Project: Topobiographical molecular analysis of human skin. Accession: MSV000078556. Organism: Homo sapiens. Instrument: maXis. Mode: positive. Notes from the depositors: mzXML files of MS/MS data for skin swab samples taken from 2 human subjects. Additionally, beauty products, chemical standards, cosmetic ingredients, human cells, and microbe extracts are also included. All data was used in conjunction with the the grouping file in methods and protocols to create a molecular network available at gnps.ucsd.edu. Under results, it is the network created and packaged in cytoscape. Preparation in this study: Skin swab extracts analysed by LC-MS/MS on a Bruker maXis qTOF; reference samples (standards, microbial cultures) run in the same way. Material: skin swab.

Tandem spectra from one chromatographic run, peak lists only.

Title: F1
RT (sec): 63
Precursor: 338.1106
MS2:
118.063	87
120.077	100
126.831	63
155.992	83
157.990	80
159.079	63
171.062	73
181.086	70
188.071	60
189.081	67
205.095	63
206.094	67
275.128	90
319.044	70
336.142	67
END

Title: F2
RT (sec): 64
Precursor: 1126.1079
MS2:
112.014	6
118.065	6
132.086	7
144.081	6
146.060	19
159.090	10
188.070	100
189.075	10
190.075	6
205.096	83
206.101	9
225.085	7
462.551	6
609.024	7
677.949	5
734.614	6
777.608	7
850.029	6
922.015	34
923.016	10
923.124	6
924.004	8
932.699	6
980.051	6
1047.143	6
END

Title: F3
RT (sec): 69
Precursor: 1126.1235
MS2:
118.062	7
119.070	6
132.078	6
144.076	8
146.061	24
170.974	8
171.063	7
188.070	79
189.072	11
190.082	7
195.002	6
205.097	100
206.095	13
209.088	6
249.062	6
318.838	6
453.954	7
509.125	7
577.134	7
709.925	6
767.093	7
770.026	6
790.014	10
826.321	6
883.025	8
903.579	6
922.008	39
923.003	15
923.984	4
1030.113	6
END

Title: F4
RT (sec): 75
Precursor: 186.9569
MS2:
91.054	6
92.059	3
103.053	3
115.053	28
116.057	6
116.949	3
117.056	16
118.065	24
119.974	3
127.054	2
127.090	3
128.049	3
130.046	3
130.063	3
132.088	4
135.943	3
141.059	3
141.958	3
142.065	10
143.073	20
144.000	3
144.046	5
144.080	27
145.132	2
146.060	100
147.061	9
153.032	3
154.037	3
160.080	2
163.939	3
167.087	3
170.063	10
171.060	3
175.962	3
181.947	2
END

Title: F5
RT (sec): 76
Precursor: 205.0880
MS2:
115.054	13
116.061	3
117.057	7
118.066	14
130.066	5
132.081	6
142.062	6
143.073	6
144.081	7
146.060	39
147.064	3
159.091	9
170.060	3
188.071	100
189.073	13
END

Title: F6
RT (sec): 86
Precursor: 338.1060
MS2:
106.077	18
107.016	23
108.053	18
139.982	20
166.086	13
169.058	21
172.044	20
183.102	19
206.097	19
257.242	18
283.076	19
284.161	19
313.211	18
338.106	100
END

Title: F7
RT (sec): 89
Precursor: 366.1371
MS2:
107.039	14
120.083	29
144.067	13
221.002	16
244.098	14
270.063	14
283.030	13
324.683	14
331.757	15
347.997	16
355.237	17
363.199	16
364.150	13
366.139	100
END

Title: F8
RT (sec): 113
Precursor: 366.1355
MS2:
137.076	19
142.160	21
171.154	18
191.068	13
243.096	22
282.114	20
310.971	20
316.178	18
318.096	19
351.190	18
366.137	100
END

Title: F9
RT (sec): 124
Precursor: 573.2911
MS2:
115.045	47
117.067	45
127.051	89
154.062	45
171.072	45
172.075	100
184.075	45
196.070	53
256.085	49
268.106	66
270.109	51
271.179	77
280.094	49
286.111	47
297.131	45
315.114	45
325.177	72
383.184	45
399.756	49
404.196	47
411.157	47
441.217	55
451.208	43
454.699	47
459.835	49
484.278	43
501.233	47
508.273	51
523.918	49
539.256	49
554.594	43
565.623	45
565.931	45
567.744	57
END

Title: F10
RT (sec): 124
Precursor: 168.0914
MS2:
98.032	6
110.038	6
111.008	11
111.862	6
112.994	6
117.091	33
120.078	6
123.041	6
125.059	6
126.029	6
130.010	7
131.107	12
132.111	12
140.067	6
141.054	8
147.973	7
149.030	6
149.117	100
150.121	12
151.122	9
165.046	5
166.078	8
168.089	50
END

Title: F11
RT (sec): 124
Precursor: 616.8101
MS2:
175.111	43
183.117	100
201.096	53
201.136	47
232.091	57
256.139	51
257.162	82
265.104	43
267.128	49
286.111	71
303.080	45
307.059	45
371.218	45
412.150	49
412.259	49
415.235	59
477.846	47
487.249	47
489.273	63
491.180	43
506.737	45
524.920	65
526.990	45
528.748	55
537.765	43
554.919	47
565.576	49
594.277	53
595.300	57
610.271	53
613.014	45
614.221	49
614.684	43
614.811	65
END

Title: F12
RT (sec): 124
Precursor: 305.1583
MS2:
93.065	5
122.034	13
130.089	5
137.059	54
138.062	9
142.067	6
169.067	5
181.066	6
186.121	6
189.098	5
193.091	6
204.104	7
222.147	5
226.094	5
239.076	5
241.089	6
246.898	5
248.134	6
249.041	5
252.999	5
258.084	5
268.279	5
272.089	5
273.091	5
299.205	5
305.156	100
END

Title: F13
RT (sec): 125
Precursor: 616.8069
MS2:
111.058	5
136.072	4
145.060	5
157.081	5
172.072	4
187.069	5
189.100	4
194.070	4
213.094	4
226.100	4
241.096	4
260.151	4
324.701	4
328.160	4
337.150	4
347.118	4
354.181	4
373.135	4
383.159	4
421.722	5
441.219	5
458.689	4
459.247	4
474.782	4
482.241	4
498.257	5
504.867	4
536.673	5
555.251	5
569.180	4
569.213	5
588.513	5
614.282	4
614.782	8
615.286	7
616.802	100
END

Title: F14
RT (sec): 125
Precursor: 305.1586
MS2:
94.042	8
107.072	7
112.967	6
115.092	7
122.034	12
130.053	7
137.058	53
137.083	8
138.062	27
141.066	8
145.093	7
152.064	12
153.072	7
171.078	7
176.012	7
181.052	6
210.066	7
215.081	7
221.052	6
225.084	6
243.095	5
252.127	8
253.084	6
254.120	6
268.080	7
273.104	6
278.054	8
281.179	9
294.066	8
294.103	9
303.182	6
305.157	100
END

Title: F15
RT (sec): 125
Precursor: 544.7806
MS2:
139.048	9
155.082	15
167.117	10
187.101	10
202.087	13
227.123	9
228.176	9
229.096	10
241.091	27
264.143	10
276.148	9
298.102	11
309.167	10
312.202	9
317.100	9
322.132	10
325.122	13
327.177	10
340.208	10
345.664	9
356.189	9
458.774	10
470.702	11
489.274	13
498.491	9
505.238	11
509.986	11
512.279	10
512.625	14
531.495	10
541.312	13
542.279	11
542.487	15
542.913	11
543.241	11
544.774	100
END

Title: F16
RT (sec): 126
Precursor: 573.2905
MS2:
152.096	4
172.066	5
184.067	6
201.104	6
225.106	4
241.089	5
251.094	7
257.099	4
269.159	5
279.173	4
296.163	4
297.161	4
298.157	5
308.095	4
325.131	4
336.146	4
423.087	4
431.169	6
456.507	4
515.244	4
521.273	4
522.895	4
538.979	4
539.505	4
540.253	4
553.303	4
554.540	4
566.711	4
568.094	4
569.574	4
569.979	4
570.266	5
571.003	4
571.290	5
571.573	4
573.285	100
END

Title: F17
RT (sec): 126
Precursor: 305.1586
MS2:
94.042	5
95.041	4
110.072	3
115.090	3
122.037	10
137.059	41
138.064	6
143.126	3
152.061	4
165.068	4
168.054	4
178.084	3
185.065	4
198.121	3
221.045	3
227.037	5
241.089	5
248.162	4
253.081	3
258.098	4
261.060	5
262.153	6
286.997	4
287.158	4
288.140	4
303.160	4
305.156	100
END

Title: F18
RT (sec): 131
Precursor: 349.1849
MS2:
95.012	4
110.036	4
110.070	6
115.083	5
125.062	9
127.038	5
133.109	6
139.035	7
151.105	5
153.053	11
154.061	9
155.069	9
167.074	5
182.059	5
185.081	61
186.087	19
187.089	4
213.088	4
215.093	4
229.103	5
229.139	5
253.078	5
270.152	4
272.191	5
294.185	4
299.137	5
301.097	5
304.088	5
305.094	5
321.061	5
325.117	5
326.175	5
332.134	5
335.112	4
347.157	6
349.184	100
END

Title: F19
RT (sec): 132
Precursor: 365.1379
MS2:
121.072	9
128.061	8
129.102	8
132.101	8
133.097	7
136.075	7
137.063	9
157.129	6
167.069	30
173.060	8
175.122	7
179.072	10
183.085	8
199.102	8
205.039	9
209.097	8
220.967	7
224.081	7
227.082	8
233.171	8
235.121	7
287.095	7
302.859	8
312.814	9
315.135	8
317.085	8
333.146	7
337.222	8
345.132	8
347.652	7
351.846	11
359.186	8
363.175	12
363.208	6
365.135	100
END

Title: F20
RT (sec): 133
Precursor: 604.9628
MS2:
127.084	8
171.117	7
182.080	11
267.113	7
267.150	7
282.141	7
295.163	8
317.129	9
332.128	8
346.134	11
365.145	15
369.199	7
395.221	7
476.734	13
489.270	11
502.230	9
503.560	8
512.238	11
522.752	11
527.236	8
542.256	8
544.903	8
544.936	10
559.257	12
560.265	10
590.319	7
592.321	9
599.293	13
601.696	7
602.262	8
602.496	14
604.955	100
END

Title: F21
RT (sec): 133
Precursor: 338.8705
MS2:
125.041	7
125.059	9
129.102	12
139.088	9
143.118	18
154.059	8
167.063	8
168.119	7
173.123	7
186.127	9
187.128	8
197.076	8
197.171	7
220.110	8
226.122	8
228.132	10
242.151	8
246.165	9
247.179	12
249.959	7
252.141	7
281.116	13
282.177	7
284.966	9
299.209	7
305.855	9
337.105	100
337.187	8
338.869	36
END

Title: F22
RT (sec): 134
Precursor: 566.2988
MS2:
97.076	6
115.086	7
116.090	5
125.055	6
141.109	5
148.049	5
159.119	6
160.988	5
173.094	7
181.044	6
186.097	8
197.118	6
215.028	6
224.114	5
237.141	6
244.085	6
251.124	17
271.146	5
283.056	6
286.112	5
287.246	6
308.169	6
337.106	6
365.147	7
367.196	6
436.212	6
446.185	6
477.238	6
488.549	6
508.296	6
525.763	6
539.362	6
558.206	6
564.225	6
564.310	7
566.293	100
END

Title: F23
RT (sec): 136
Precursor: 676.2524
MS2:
132.081	11
147.080	9
195.099	8
202.078	8
226.020	8
235.021	9
254.114	9
264.033	17
295.045	10
312.174	8
316.160	8
323.084	8
333.124	8
335.065	8
337.106	9
347.182	12
350.085	10
360.091	8
365.133	23
387.098	9
400.098	12
406.154	9
416.135	9
436.287	10
442.171	9
458.111	9
470.694	10
495.008	9
524.119	10
591.857	11
594.825	10
627.351	13
627.438	8
674.254	12
674.644	8
676.250	100
END

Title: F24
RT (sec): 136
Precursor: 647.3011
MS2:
99.055	7
111.077	6
136.075	6
155.078	6
164.083	7
167.123	11
169.046	7
187.071	6
197.990	6
198.037	7
202.092	6
205.025	6
211.108	6
213.048	7
223.067	6
231.048	7
250.149	6
337.106	18
363.142	6
366.130	7
407.182	7
417.178	10
418.223	6
430.150	6
447.170	8
463.719	7
465.386	8
560.284	7
565.596	6
572.263	6
587.642	7
603.566	7
615.035	6
644.172	7
644.836	7
647.293	100
END

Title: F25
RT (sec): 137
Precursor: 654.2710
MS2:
145.069	5
171.055	5
173.037	9
180.109	5
195.081	9
198.984	5
199.992	5
208.114	5
212.103	5
214.046	8
224.012	5
227.091	5
231.105	5
239.047	12
239.076	5
243.074	8
253.058	5
283.110	5
294.059	6
294.089	6
297.079	9
320.098	8
330.140	5
335.097	5
337.106	11
338.143	5
378.111	8
384.162	5
385.172	5
581.690	5
629.741	5
642.805	5
649.912	5
651.824	9
652.280	9
654.266	100
END

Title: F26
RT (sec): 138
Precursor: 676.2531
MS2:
138.982	8
161.102	9
180.095	8
186.089	8
197.090	8
223.064	8
231.020	10
240.135	8
243.105	8
244.126	10
279.039	8
294.090	8
304.161	8
307.067	10
310.102	8
317.052	15
335.064	8
337.104	26
359.167	9
365.136	10
455.145	8
468.798	8
520.783	8
536.052	8
562.309	10
626.641	9
654.654	12
655.779	9
658.949	8
670.282	9
673.325	8
673.575	10
673.818	8
674.256	17
674.328	12
676.249	100
END

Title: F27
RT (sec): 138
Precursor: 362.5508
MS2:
98.973	40
105.034	94
106.038	51
107.045	40
115.092	45
120.080	64
129.102	57
143.119	45
155.080	40
163.075	100
171.113	87
181.100	42
186.121	40
195.119	81
203.074	42
213.159	43
220.105	45
224.173	42
231.039	45
231.107	49
261.137	45
285.208	45
292.694	42
301.373	40
305.160	45
316.206	40
337.076	47
338.948	42
345.151	45
349.081	40
354.095	38
354.181	45
354.728	43
360.215	64
360.729	47
360.910	47
END

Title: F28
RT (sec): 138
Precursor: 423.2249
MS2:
107.066	5
109.054	7
121.087	5
129.104	5
130.069	6
132.103	10
133.062	11
139.086	5
148.065	6
156.082	5
165.037	5
165.065	6
173.133	5
186.131	6
187.146	7
195.063	6
210.081	5
215.135	6
222.128	5
224.152	5
225.107	6
227.059	6
243.130	5
247.132	7
248.118	6
252.039	7
258.139	7
265.114	5
295.155	7
328.146	5
382.189	6
385.742	6
385.855	6
415.154	5
423.219	100
END

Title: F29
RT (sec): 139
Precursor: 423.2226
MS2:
120.080	4
132.101	4
133.026	4
135.049	4
145.090	4
150.073	4
163.086	5
165.062	5
169.972	5
172.070	5
177.102	4
187.077	4
188.082	4
212.088	5
243.136	5
247.133	13
290.165	4
301.114	5
301.153	4
327.113	5
332.130	5
338.201	5
349.159	4
353.085	5
379.190	4
389.123	5
421.193	4
421.235	6
423.220	100
END

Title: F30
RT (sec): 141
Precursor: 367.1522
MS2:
91.055	7
94.054	7
112.089	7
132.081	7
133.086	7
136.075	6
143.069	7
143.124	7
151.080	8
155.063	8
156.084	6
188.068	7
191.080	7
208.057	7
212.068	7
215.177	8
229.157	8
243.099	11
263.088	7
292.133	8
301.076	6
317.115	7
320.131	9
323.144	7
323.169	10
341.074	7
347.146	8
349.142	6
349.189	8
350.197	7
350.691	9
351.132	5
356.936	7
365.135	100
367.147	28
END

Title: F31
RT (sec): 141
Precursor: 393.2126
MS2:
93.069	5
104.059	7
110.070	6
129.102	5
136.065	5
149.020	5
155.053	6
159.117	6
175.067	5
182.075	11
183.144	5
185.160	5
195.047	5
199.186	5
203.071	5
209.078	5
217.076	5
218.101	5
226.124	6
239.103	5
240.095	5
278.174	6
279.176	6
308.846	7
312.192	5
323.924	5
331.102	6
343.115	5
343.237	5
357.177	5
375.055	6
376.165	5
377.329	5
391.170	6
391.269	6
393.209	100
END

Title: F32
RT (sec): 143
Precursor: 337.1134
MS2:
110.070	53
171.072	58
171.115	69
185.098	61
185.986	69
220.125	61
225.046	56
236.052	53
242.089	58
249.103	56
257.051	56
273.867	58
278.045	58
281.130	53
307.157	72
313.947	56
328.841	56
335.146	100
335.179	58
335.221	58
END

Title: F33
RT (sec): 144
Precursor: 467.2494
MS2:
95.088	6
99.043	6
110.026	6
136.063	7
147.037	6
169.131	6
213.115	6
215.133	7
219.021	6
219.138	6
225.076	5
225.098	7
234.125	6
239.252	6
263.140	6
264.150	8
279.120	7
281.130	7
283.147	12
285.127	6
286.142	6
287.145	5
288.157	6
295.035	6
299.027	8
310.028	6
357.147	7
362.192	6
382.181	6
400.747	6
434.706	7
447.193	6
455.552	8
464.901	7
467.245	100
END

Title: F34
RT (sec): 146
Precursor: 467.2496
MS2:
97.074	5
110.065	5
116.069	5
139.086	5
149.008	5
151.059	4
155.068	5
157.062	5
159.079	5
167.097	5
186.124	5
213.010	4
221.124	5
287.139	5
288.093	5
289.197	5
314.085	5
327.160	4
328.114	5
355.230	4
359.171	5
379.074	5
394.187	5
408.140	6
410.114	5
413.188	5
421.151	4
426.714	5
435.241	4
435.735	5
456.750	5
460.249	5
464.251	5
465.135	5
465.256	7
467.247	100
END

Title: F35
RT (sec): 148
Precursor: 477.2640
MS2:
110.101	77
141.107	84
167.115	81
171.115	81
187.115	94
189.090	64
241.110	64
249.071	68
267.121	87
281.103	64
282.171	77
295.148	68
309.196	87
329.155	77
338.110	77
348.201	81
349.226	68
399.125	68
415.069	77
427.244	61
433.108	68
442.229	61
449.146	64
454.030	61
454.751	68
460.241	64
467.249	74
471.168	77
475.241	100
475.741	87
END

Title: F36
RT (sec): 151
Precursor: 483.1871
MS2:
120.082	8
134.048	7
137.062	14
147.116	6
155.082	6
163.073	9
183.082	7
184.063	6
187.132	7
205.065	12
206.125	6
210.066	6
226.094	7
255.116	7
265.085	9
281.063	6
283.156	6
293.091	7
297.125	7
297.173	8
315.121	7
316.124	11
336.128	7
345.176	6
359.039	7
360.140	8
380.139	7
380.721	6
398.255	7
421.722	8
440.137	6
443.132	7
452.536	6
455.166	8
477.277	7
483.184	100
END

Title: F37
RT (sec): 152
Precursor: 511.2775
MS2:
110.022	5
132.083	8
149.098	5
155.083	5
168.075	5
170.995	7
178.116	6
179.035	6
223.103	6
228.069	8
243.123	5
251.121	5
257.172	5
259.082	6
267.115	9
267.154	10
269.107	5
271.097	5
337.069	5
340.120	5
371.659	5
380.135	8
385.145	5
387.724	5
445.056	5
448.190	6
452.743	6
475.580	5
479.273	6
491.287	5
495.960	5
500.246	5
500.277	6
505.225	5
509.275	7
511.271	100
END

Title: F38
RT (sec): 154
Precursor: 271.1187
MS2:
101.059	7
107.052	8
123.044	8
124.045	8
127.050	7
153.133	7
182.059	7
183.080	15
184.082	9
192.992	8
194.046	9
196.139	7
211.074	8
211.099	7
217.033	7
221.120	5
229.018	6
231.050	5
233.080	7
240.237	8
247.033	7
247.117	8
248.021	9
252.036	7
256.076	8
269.132	6
271.115	100
END

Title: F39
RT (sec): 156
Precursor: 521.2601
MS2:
114.056	6
115.049	7
131.052	7
136.075	7
142.948	7
162.105	8
171.081	7
201.126	15
203.020	7
229.112	6
230.122	6
232.037	7
233.098	7
245.074	6
253.112	6
312.157	7
315.030	6
337.233	6
349.074	7
370.166	6
373.160	8
426.213	7
428.733	7
431.182	7
436.192	6
462.111	6
475.333	7
486.262	6
503.212	6
508.273	6
513.229	6
513.572	6
518.596	7
518.935	6
519.654	7
521.256	100
END

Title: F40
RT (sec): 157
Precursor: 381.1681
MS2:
121.040	23
124.995	5
129.103	5
131.084	5
139.049	11
141.064	6
150.095	6
161.099	5
163.078	7
173.133	8
184.098	6
196.114	5
202.087	5
258.145	5
273.018	6
279.126	6
288.103	5
321.135	5
337.174	5
343.236	5
345.121	6
363.158	5
379.179	9
381.166	100
END
